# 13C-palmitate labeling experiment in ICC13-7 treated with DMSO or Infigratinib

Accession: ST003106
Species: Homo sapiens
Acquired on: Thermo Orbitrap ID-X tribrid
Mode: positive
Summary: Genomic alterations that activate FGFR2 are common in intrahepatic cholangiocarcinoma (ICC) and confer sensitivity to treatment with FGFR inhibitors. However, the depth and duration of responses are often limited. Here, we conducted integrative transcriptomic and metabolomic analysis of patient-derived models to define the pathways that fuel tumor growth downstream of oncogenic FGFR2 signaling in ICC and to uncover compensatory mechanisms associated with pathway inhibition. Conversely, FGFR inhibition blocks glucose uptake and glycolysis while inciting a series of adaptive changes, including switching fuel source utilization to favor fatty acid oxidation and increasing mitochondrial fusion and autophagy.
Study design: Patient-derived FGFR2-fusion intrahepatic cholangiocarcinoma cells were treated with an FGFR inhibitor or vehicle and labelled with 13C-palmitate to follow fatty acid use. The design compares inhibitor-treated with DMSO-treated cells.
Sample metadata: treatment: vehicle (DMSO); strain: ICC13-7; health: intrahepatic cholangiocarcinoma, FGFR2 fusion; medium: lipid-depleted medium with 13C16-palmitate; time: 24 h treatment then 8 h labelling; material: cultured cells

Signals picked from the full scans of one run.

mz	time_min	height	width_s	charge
400.092	13.84	2.2e4	19	1
422.074	13.84	2.0e4	14	-
418.155	13.84	1.4e4	28	-
404.157	13.84	1.3e4	14	-
416.129	13.84	9.8e3	14	-
432.170	13.84	9.0e3	19	-
423.059	13.84	6.7e3	28	-
423.165	13.84	5.9e3	24	-
414.076	13.84	5.7e3	19	-
417.159	13.84	4.2e3	19	-
423.119	13.84	4.0e3	24	-
428.020	13.84	3.8e3	28	-
412.141	13.84	3.5e3	34	-
412.005	13.84	3.1e3	34	-
419.177	13.84	2.8e3	48	-
400.350	13.84	1.7e3	48	-
403.216	13.84	1.3e3	48	-
424.055	13.92	1.2e4	19	-
438.110	13.92	6.0e3	48	-
403.022	13.92	4.6e3	53	-
429.011	13.92	3.7e3	20	-
428.182	13.92	3.5e3	43	-
401.148	13.92	2.9e3	38	-
417.162	13.92	1.8e3	34	-
424.138	14.00	6.8e4	20	-
439.047	14.00	2.9e4	15	-
426.145	14.00	2.0e4	20	-
438.051	14.00	7.3e3	20	-
427.210	14.00	3.8e3	20	-
425.071	14.00	2.2e3	20	-
430.134	14.00	1.9e3	39	-
413.165	14.08	1.5e5	38	-
400.639	14.08	5.6e4	15	2
400.137	14.08	1.1e4	20	-
412.084	14.08	1.0e4	15	1
402.646	14.08	9.9e3	15	2
409.988	14.08	6.7e3	24	-
414.090	14.08	4.1e3	24	-
433.085	14.08	3.3e3	38	-
428.285	14.08	2.8e3	34	-
416.214	14.08	2.6e3	43	-
402.015	14.08	2.4e3	39	-
403.108	14.08	2.4e3	57	-
421.057	14.08	2.4e3	25	-
403.205	14.08	2.3e3	29	-
421.982	14.08	2.1e3	29	-
402.950	14.08	1.9e3	20	-
432.013	14.17	1.0e4	34	-
404.189	14.17	6.2e3	20	-
437.717	14.17	4.2e3	15	-
404.214	14.17	3.5e3	25	-
421.170	14.17	3.0e3	39	-
351.147	14.17	3.0e3	53	-
432.143	14.17	3.0e3	43	-
420.226	14.17	1.7e3	43	-
409.150	14.25	8.0e4	39	-
407.098	14.25	2.3e3	19	-
423.275	14.25	2.1e3	52	-
437.127	14.25	1.9e3	25	-
411.131	14.25	1.8e3	24	-
422.123	14.33	1.9e4	19	1
404.026	14.33	1.1e4	14	-
428.183	14.33	7.5e3	53	-
404.112	14.33	7.0e3	28	-
434.064	14.33	6.7e3	28	-
424.129	14.33	6.1e3	19	-
413.080	14.33	6.0e3	19	-
421.111	14.33	3.8e3	19	-
406.119	14.33	3.8e3	14	-
426.113	14.33	3.3e3	34	-
438.177	14.33	3.0e3	29	-
423.046	14.33	2.4e3	28	-
429.165	14.33	2.1e3	19	-
408.144	14.33	2.0e3	29	-
402.178	14.33	1.1e3	24	-
414.077	14.41	9.7e3	23	-
437.753	14.41	4.5e3	23	-
292.982	14.49	1.3e3	19	-
405.010	14.56	3.3e6	19	1
422.036	14.56	4.6e5	19	1
426.991	14.56	5.6e4	19	1
406.007	14.56	1.9e4	19	-
431.006	14.56	1.3e4	19	-
406.019	14.56	1.2e4	19	-
438.118	14.56	8.2e3	24	-
409.186	14.56	5.8e3	24	-
401.262	14.56	2.2e3	43	-
307.033	14.56	2.1e3	19	-
433.156	14.56	1.9e3	33	-
274.972	14.56	1.6e3	19	-
405.162	14.64	5.0e4	19	-
